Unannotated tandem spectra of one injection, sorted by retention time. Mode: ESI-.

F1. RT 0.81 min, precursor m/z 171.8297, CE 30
VERY STRONG [50-100%]: [134.8635 136.8608]
STRONG [15-50%]: [171.8296]

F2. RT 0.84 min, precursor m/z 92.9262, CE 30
VERY STRONG [50-100%]: [92.9262]
MEDIUM [4-15%]: [54.5243]

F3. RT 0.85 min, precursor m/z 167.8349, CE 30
VERY STRONG [50-100%]: [132.8659]
STRONG [15-50%]: [167.8349]

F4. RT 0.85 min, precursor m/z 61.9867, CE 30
VERY STRONG [50-100%]: [61.9866]

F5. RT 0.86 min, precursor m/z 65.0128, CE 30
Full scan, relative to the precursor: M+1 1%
VERY STRONG [50-100%]: [65.0128]
WEAK [0-4%]: [64.0050 64.9439 64.9688]

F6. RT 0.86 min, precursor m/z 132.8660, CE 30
VERY STRONG [50-100%]: [132.8659]
WEAK [0-4%]: [56.7022 59.7242 70.4520 78.2230 84.1795]

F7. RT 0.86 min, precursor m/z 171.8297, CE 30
VERY STRONG [50-100%]: [134.8635 136.8609]
STRONG [15-50%]: [171.8296]

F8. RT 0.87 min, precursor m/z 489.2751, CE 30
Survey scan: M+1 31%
VERY STRONG [50-100%]: [283.1088]

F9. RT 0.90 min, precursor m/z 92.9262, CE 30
VERY STRONG [50-100%]: [92.9263]
MEDIUM [4-15%]: [83.0368 83.2961]

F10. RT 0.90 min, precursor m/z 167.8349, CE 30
VERY STRONG [50-100%]: [132.8659]
STRONG [15-50%]: [167.8349]

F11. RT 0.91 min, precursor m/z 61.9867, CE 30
VERY STRONG [50-100%]: [61.9866]

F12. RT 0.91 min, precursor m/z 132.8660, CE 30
VERY STRONG [50-100%]: [132.8660]
WEAK [0-4%]: [63.9698 68.9377 103.9791]

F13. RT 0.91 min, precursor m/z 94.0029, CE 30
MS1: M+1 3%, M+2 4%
VERY STRONG [50-100%]: [64.0049 94.0028]
STRONG [15-50%]: [78.9409 81.6210]

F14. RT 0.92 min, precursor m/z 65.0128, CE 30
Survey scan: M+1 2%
VERY STRONG [50-100%]: [65.0128]
WEAK [0-4%]: [64.0049]

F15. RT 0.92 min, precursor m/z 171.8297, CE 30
VERY STRONG [50-100%]: [134.8634 136.8609]
STRONG [15-50%]: [171.8295]
WEAK [0-4%]: [99.9241]

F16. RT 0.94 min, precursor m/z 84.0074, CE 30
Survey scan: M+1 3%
VERY STRONG [50-100%]: [78.2897]

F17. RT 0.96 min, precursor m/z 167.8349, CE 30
VERY STRONG [50-100%]: [132.8660]
STRONG [15-50%]: [167.8348]

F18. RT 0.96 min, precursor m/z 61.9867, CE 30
VERY STRONG [50-100%]: [61.9867]

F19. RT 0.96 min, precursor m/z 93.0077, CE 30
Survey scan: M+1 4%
VERY STRONG [50-100%]: [93.0077]
STRONG [15-50%]: [65.0128]
MEDIUM [4-15%]: [65.9967]
WEAK [0-4%]: [64.0049]

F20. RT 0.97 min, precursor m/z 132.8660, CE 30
VERY STRONG [50-100%]: [132.8659]
WEAK [0-4%]: [59.8128 87.2219]

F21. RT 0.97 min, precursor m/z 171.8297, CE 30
VERY STRONG [50-100%]: [134.8635 136.8609]
STRONG [15-50%]: [171.8297]

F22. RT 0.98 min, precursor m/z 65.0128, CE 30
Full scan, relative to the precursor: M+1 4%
VERY STRONG [50-100%]: [65.0128]
WEAK [0-4%]: [64.0049 64.9440]

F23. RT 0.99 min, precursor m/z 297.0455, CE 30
VERY STRONG [50-100%]: [297.0454]
STRONG [15-50%]: [149.0078 264.9835]
MEDIUM [4-15%]: [281.0147]
WEAK [0-4%]: [63.9106 102.0111 223.0248 242.2828]

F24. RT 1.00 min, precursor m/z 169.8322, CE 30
VERY STRONG [50-100%]: [134.8635]
STRONG [15-50%]: [132.8660 169.8324]

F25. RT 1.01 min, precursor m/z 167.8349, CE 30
VERY STRONG [50-100%]: [132.8660]
STRONG [15-50%]: [167.8348]

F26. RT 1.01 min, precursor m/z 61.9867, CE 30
VERY STRONG [50-100%]: [61.9867]

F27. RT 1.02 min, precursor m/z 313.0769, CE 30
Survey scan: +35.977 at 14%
VERY STRONG [50-100%]: [91.0203]
MEDIUM [4-15%]: [74.9891 92.9995 223.0274]

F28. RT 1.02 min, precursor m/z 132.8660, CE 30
VERY STRONG [50-100%]: [132.8660]
WEAK [0-4%]: [53.8473 55.6477 55.7079 60.1767 60.7993 62.6401 65.6521 81.3876 123.3225]

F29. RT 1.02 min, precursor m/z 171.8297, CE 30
VERY STRONG [50-100%]: [134.8634 136.8609]
STRONG [15-50%]: [171.8296]

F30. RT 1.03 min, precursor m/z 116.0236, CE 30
VERY STRONG [50-100%]: [116.0236]
STRONG [15-50%]: [65.0129 89.0129 99.9241]

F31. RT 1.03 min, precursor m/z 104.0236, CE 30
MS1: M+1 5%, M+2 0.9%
VERY STRONG [50-100%]: [57.6531 86.5511]

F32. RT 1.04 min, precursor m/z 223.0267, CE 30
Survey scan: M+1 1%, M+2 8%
VERY STRONG [50-100%]: [223.0267]
WEAK [0-4%]: [74.9892 92.9996 149.0079 199.1788 206.9948]

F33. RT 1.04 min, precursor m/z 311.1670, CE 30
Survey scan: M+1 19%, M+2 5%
VERY STRONG [50-100%]: [311.1669]
MEDIUM [4-15%]: [183.0100]

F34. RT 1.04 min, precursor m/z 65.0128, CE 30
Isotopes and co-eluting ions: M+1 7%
VERY STRONG [50-100%]: [65.0128]
WEAK [0-4%]: [62.4763]

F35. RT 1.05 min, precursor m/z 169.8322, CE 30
VERY STRONG [50-100%]: [134.8635]
STRONG [15-50%]: [132.8660 169.8323]

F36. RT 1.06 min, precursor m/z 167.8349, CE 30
VERY STRONG [50-100%]: [132.8660]
STRONG [15-50%]: [167.8349]

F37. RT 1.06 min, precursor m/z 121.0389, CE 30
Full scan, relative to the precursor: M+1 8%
VERY STRONG [50-100%]: [121.0390]
STRONG [15-50%]: [63.0656 94.0278]

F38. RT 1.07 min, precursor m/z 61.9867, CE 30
VERY STRONG [50-100%]: [61.9867]

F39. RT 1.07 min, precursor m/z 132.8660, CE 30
VERY STRONG [50-100%]: [132.8660]
WEAK [0-4%]: [88.7187 129.6649]

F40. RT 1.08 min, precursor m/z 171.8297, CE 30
VERY STRONG [50-100%]: [134.8635 136.8609]
STRONG [15-50%]: [171.8296]

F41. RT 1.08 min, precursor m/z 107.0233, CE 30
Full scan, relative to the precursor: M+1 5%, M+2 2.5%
VERY STRONG [50-100%]: [65.9968]
MEDIUM [4-15%]: [59.0031 73.3427 93.9831]
WEAK [0-4%]: [53.6206]

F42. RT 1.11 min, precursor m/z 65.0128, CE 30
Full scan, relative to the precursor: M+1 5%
VERY STRONG [50-100%]: [65.0128]
WEAK [0-4%]: [50.8707]

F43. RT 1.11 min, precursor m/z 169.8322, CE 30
VERY STRONG [50-100%]: [134.8634]
STRONG [15-50%]: [132.8660 169.8323]

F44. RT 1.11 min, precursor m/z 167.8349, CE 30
VERY STRONG [50-100%]: [132.8659]
STRONG [15-50%]: [167.8348]

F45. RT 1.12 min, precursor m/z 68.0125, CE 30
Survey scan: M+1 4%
VERY STRONG [50-100%]: [50.0020 68.0124]
WEAK [0-4%]: [65.9969]

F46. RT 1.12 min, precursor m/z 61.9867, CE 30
VERY STRONG [50-100%]: [61.9866]

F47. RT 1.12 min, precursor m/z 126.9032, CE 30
VERY STRONG [50-100%]: [126.9031]
WEAK [0-4%]: [126.8808 126.9261 126.9297]

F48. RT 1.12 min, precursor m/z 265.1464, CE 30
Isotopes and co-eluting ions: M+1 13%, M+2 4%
VERY STRONG [50-100%]: [265.1463]
STRONG [15-50%]: [96.9583]

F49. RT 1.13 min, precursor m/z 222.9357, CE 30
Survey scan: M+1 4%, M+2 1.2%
VERY STRONG [50-100%]: [126.9031]

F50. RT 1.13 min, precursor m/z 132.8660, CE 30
VERY STRONG [50-100%]: [132.8659]
WEAK [0-4%]: [54.8816 59.7900 90.8487 119.3848 122.4228]

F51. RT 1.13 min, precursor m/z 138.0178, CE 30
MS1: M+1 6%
VERY STRONG [50-100%]: [138.0177]
STRONG [15-50%]: [108.0201]
WEAK [0-4%]: [55.0416]

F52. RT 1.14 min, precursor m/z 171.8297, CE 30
VERY STRONG [50-100%]: [134.8635 136.8609]
STRONG [15-50%]: [171.8295]
MEDIUM [4-15%]: [96.0079 99.9238 115.9190]

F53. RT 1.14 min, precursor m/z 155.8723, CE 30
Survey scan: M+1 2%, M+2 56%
VERY STRONG [50-100%]: [57.9740 155.8729]

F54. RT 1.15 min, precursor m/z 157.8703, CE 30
VERY STRONG [50-100%]: [57.9740 157.8700]
STRONG [15-50%]: [99.9240 131.9198]
MEDIUM [4-15%]: [59.9697]

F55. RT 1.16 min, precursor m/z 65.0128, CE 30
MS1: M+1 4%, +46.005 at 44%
VERY STRONG [50-100%]: [65.0128]

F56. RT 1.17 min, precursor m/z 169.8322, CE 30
VERY STRONG [50-100%]: [134.8634]
STRONG [15-50%]: [132.8659 169.8324]

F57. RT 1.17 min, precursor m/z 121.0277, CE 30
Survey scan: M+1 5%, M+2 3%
VERY STRONG [50-100%]: [121.0276]
WEAK [0-4%]: [65.0762 78.9641 112.0319]

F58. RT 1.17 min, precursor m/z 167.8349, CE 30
VERY STRONG [50-100%]: [132.8660]
STRONG [15-50%]: [167.8348]

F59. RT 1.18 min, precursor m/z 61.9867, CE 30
VERY STRONG [50-100%]: [61.9867]

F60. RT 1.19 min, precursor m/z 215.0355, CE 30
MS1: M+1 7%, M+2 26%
VERY STRONG [50-100%]: [178.9019]
STRONG [15-50%]: [121.8758]

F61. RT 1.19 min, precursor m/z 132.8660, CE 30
VERY STRONG [50-100%]: [132.8660]
WEAK [0-4%]: [50.0622 68.0300 89.5197 95.3307 96.8119 114.2758]

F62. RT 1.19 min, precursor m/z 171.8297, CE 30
VERY STRONG [50-100%]: [134.8635 136.8609]
STRONG [15-50%]: [171.8297]
WEAK [0-4%]: [115.9190]

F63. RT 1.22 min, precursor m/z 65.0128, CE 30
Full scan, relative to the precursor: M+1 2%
VERY STRONG [50-100%]: [65.0128]
WEAK [0-4%]: [58.3952]

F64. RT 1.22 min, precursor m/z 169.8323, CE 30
VERY STRONG [50-100%]: [134.8635]
STRONG [15-50%]: [132.8660 169.8322]

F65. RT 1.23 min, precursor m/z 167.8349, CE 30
VERY STRONG [50-100%]: [132.8660]
STRONG [15-50%]: [167.8348]

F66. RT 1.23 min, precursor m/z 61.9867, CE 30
VERY STRONG [50-100%]: [61.9867]

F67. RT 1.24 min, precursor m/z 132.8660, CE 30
VERY STRONG [50-100%]: [132.8659]
WEAK [0-4%]: [51.3070 52.3247]

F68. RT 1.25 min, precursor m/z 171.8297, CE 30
VERY STRONG [50-100%]: [134.8635 136.8609]
STRONG [15-50%]: [171.8297]

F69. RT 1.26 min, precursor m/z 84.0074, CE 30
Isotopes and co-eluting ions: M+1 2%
VERY STRONG [50-100%]: [64.2609]

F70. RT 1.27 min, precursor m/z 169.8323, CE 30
VERY STRONG [50-100%]: [134.8635]
STRONG [15-50%]: [132.8660 169.8323]

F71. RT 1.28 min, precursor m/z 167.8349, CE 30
VERY STRONG [50-100%]: [132.8659]
STRONG [15-50%]: [167.8347]

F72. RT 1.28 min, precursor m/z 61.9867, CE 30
VERY STRONG [50-100%]: [61.9867]

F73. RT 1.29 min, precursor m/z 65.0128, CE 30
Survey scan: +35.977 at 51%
VERY STRONG [50-100%]: [65.0128]
WEAK [0-4%]: [52.1277 59.1642]

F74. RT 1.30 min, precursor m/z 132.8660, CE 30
VERY STRONG [50-100%]: [132.8660]
WEAK [0-4%]: [55.7785 115.0026]

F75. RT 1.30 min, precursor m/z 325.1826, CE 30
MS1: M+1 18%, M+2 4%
VERY STRONG [50-100%]: [325.1826]
MEDIUM [4-15%]: [183.0108]

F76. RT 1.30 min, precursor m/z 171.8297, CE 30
VERY STRONG [50-100%]: [134.8635 136.8609]
STRONG [15-50%]: [171.8297]
MEDIUM [4-15%]: [99.9242]
WEAK [0-4%]: [93.0479 139.0119]

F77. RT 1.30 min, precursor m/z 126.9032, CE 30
VERY STRONG [50-100%]: [126.9031]
WEAK [0-4%]: [126.8736 126.9258]

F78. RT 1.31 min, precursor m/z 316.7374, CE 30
VERY STRONG [50-100%]: [316.7372]
MEDIUM [4-15%]: [126.9031]
WEAK [0-4%]: [79.1821]

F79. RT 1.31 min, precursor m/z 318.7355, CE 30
VERY STRONG [50-100%]: [318.7354]
MEDIUM [4-15%]: [126.9032]
WEAK [0-4%]: [79.6817]

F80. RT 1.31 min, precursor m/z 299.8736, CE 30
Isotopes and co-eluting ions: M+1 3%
VERY STRONG [50-100%]: [126.9032]
MEDIUM [4-15%]: [254.8157]

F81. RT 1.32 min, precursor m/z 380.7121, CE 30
VERY STRONG [50-100%]: [126.9031]
STRONG [15-50%]: [380.7118]

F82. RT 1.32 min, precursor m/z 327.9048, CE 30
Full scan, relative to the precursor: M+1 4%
VERY STRONG [50-100%]: [126.9032]

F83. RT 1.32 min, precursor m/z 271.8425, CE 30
VERY STRONG [50-100%]: [126.9032]
MEDIUM [4-15%]: [254.8158 271.8426]

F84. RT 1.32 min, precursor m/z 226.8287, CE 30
VERY STRONG [50-100%]: [226.8286]
STRONG [15-50%]: [99.9240]

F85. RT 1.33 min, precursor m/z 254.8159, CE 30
VERY STRONG [50-100%]: [126.9031]
MEDIUM [4-15%]: [254.8158]

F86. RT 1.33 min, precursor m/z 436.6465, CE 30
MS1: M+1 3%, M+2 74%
VERY STRONG [50-100%]: [126.9031 436.6467]

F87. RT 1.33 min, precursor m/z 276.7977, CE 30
VERY STRONG [50-100%]: [126.9032 276.7975]
WEAK [0-4%]: [198.8015]

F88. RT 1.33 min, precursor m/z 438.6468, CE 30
VERY STRONG [50-100%]: [311.7432]
MEDIUM [4-15%]: [199.1820]

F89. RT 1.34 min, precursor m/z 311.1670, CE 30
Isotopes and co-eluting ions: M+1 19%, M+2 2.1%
VERY STRONG [50-100%]: [311.1669]
MEDIUM [4-15%]: [183.0102]

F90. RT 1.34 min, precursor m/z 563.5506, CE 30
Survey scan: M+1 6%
VERY STRONG [50-100%]: [436.6467]
STRONG [15-50%]: [126.9028]
MEDIUM [4-15%]: [54.3949 75.3735 186.8633 256.5980 291.2877]

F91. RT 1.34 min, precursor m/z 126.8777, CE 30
VERY STRONG [50-100%]: [126.9031]
WEAK [0-4%]: [126.8809 126.9258 126.9314]

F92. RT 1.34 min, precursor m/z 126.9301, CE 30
VERY STRONG [50-100%]: [126.9031]
WEAK [0-4%]: [126.8803 126.9326]

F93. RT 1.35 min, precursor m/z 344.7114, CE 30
VERY STRONG [50-100%]: [126.9035 344.7119]
STRONG [15-50%]: [74.9926 98.1010 202.9746 291.1534]

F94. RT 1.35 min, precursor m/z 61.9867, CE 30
VERY STRONG [50-100%]: [61.9867]

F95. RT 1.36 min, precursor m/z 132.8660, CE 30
VERY STRONG [50-100%]: [132.8660]
WEAK [0-4%]: [51.0197 60.0332 69.9498]

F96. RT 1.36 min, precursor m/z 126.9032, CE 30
VERY STRONG [50-100%]: [126.9032]
WEAK [0-4%]: [126.9252]

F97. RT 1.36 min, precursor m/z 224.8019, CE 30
VERY STRONG [50-100%]: [224.8019]
STRONG [15-50%]: [126.9030]
WEAK [0-4%]: [66.9959 112.9844]

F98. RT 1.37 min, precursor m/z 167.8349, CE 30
VERY STRONG [50-100%]: [132.8660]
STRONG [15-50%]: [167.8348]

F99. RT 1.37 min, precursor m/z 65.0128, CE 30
VERY STRONG [50-100%]: [65.0128]
WEAK [0-4%]: [54.5744]

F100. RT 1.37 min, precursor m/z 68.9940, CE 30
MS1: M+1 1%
VERY STRONG [50-100%]: [68.9940]

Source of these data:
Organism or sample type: Homo sapiens
MS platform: Thermo Q Exactive Plus Orbitrap
Time: time point 1
Method: HILIC, negative mode
Material: jejunum lumen supernatant
Sample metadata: factor: Time point 1
Title: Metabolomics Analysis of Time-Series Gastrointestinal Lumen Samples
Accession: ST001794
